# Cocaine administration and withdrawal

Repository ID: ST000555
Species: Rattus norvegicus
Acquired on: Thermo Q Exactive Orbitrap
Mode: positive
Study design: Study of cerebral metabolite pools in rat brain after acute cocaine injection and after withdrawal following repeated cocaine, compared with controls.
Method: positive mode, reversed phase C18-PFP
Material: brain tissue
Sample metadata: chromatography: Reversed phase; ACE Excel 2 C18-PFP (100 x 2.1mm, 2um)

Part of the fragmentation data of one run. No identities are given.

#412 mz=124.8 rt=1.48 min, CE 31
strong (>30%): 107.2 97.1 82.2 81.2 69.2
medium (5-30%): 108.1 106.2 105.2 99.9 98.3 96.1 95.0 93.2 92.0 84.1 83.0 67.1 58.0
weak (<5%): 78.5 55.1

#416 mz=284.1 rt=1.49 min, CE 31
strong (>30%): 152.1

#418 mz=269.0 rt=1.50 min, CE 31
strong (>30%): 137.1

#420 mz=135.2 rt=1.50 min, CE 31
strong (>30%): 89.1

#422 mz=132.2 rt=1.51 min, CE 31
strong (>30%): 86.1

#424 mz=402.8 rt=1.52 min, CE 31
strong (>30%): 329.3 271.0
medium (5-30%): 393.5 386.2 385.3 384.3 374.1 358.3 330.2 316.0 315.2 272.1 269.0 137.1
weak (<5%): 359.2 357.1 312.1 253.2

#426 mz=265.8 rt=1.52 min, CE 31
strong (>30%): 191.1 132.2
medium (5-30%): 250.9 248.0 247.2 234.0 220.1 219.0 192.1 190.0 176.1 156.1 135.2 131.1 122.1
weak (<5%): 241.7 229.1 222.3 207.1

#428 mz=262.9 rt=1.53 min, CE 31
strong (>30%): 230.9 216.0 173.1 132.1
medium (5-30%): 245.1 244.0 234.2 219.1 217.9 217.0 212.8 204.1 188.1 187.0 175.1 174.1 130.9
weak (<5%): 235.2 227.0 202.1 184.8 86.1

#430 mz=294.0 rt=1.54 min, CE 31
strong (>30%): 276.3

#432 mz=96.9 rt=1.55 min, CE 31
strong (>30%): 79.3 55.0

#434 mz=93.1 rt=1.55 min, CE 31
strong (>30%): 75.1
medium (5-30%): 57.1

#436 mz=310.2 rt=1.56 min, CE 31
strong (>30%): 213.1 195.0
medium (5-30%): 126.1 116.1

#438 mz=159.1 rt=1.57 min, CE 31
strong (>30%): 100.1 99.1
medium (5-30%): 141.0 117.1

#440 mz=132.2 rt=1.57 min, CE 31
strong (>30%): 86.1

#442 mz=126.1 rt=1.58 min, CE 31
strong (>30%): 109.1

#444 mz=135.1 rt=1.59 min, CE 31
strong (>30%): 89.1

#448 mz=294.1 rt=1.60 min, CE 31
strong (>30%): 276.1

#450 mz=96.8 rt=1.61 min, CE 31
strong (>30%): 79.1 69.2
medium (5-30%): 97.1 55.3
weak (<5%): 67.1

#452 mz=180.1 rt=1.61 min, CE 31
strong (>30%): 180.2 163.1 162.1 137.1 135.1 134.1 133.1
medium (5-30%): 165.0 161.1 152.2 151.0 138.1 110.2
weak (<5%): 132.1

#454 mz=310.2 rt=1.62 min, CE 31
strong (>30%): 213.1 195.0
medium (5-30%): 126.1 116.1
weak (<5%): 98.1

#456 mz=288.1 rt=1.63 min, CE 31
strong (>30%): 270.1

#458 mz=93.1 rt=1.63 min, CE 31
strong (>30%): 75.1
medium (5-30%): 57.2

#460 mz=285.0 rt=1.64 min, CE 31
strong (>30%): 153.1

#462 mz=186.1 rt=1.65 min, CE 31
strong (>30%): 170.0 169.1 168.3 167.1 110.1
medium (5-30%): 158.2 157.1 153.0 151.1 149.1 143.1 141.2 140.2 139.1 138.1 126.1 123.2 120.1 111.1
weak (<5%): 109.3 104.1

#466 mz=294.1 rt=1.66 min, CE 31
strong (>30%): 276.1

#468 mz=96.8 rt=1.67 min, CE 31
strong (>30%): 79.2 69.2
medium (5-30%): 97.1 68.5 67.3 55.0

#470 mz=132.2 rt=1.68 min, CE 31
strong (>30%): 86.1

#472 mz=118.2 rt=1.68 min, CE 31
strong (>30%): 72.1
medium (5-30%): 100.1

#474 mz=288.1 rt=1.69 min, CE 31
strong (>30%): 270.2

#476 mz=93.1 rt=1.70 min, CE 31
strong (>30%): 75.1
medium (5-30%): 57.0
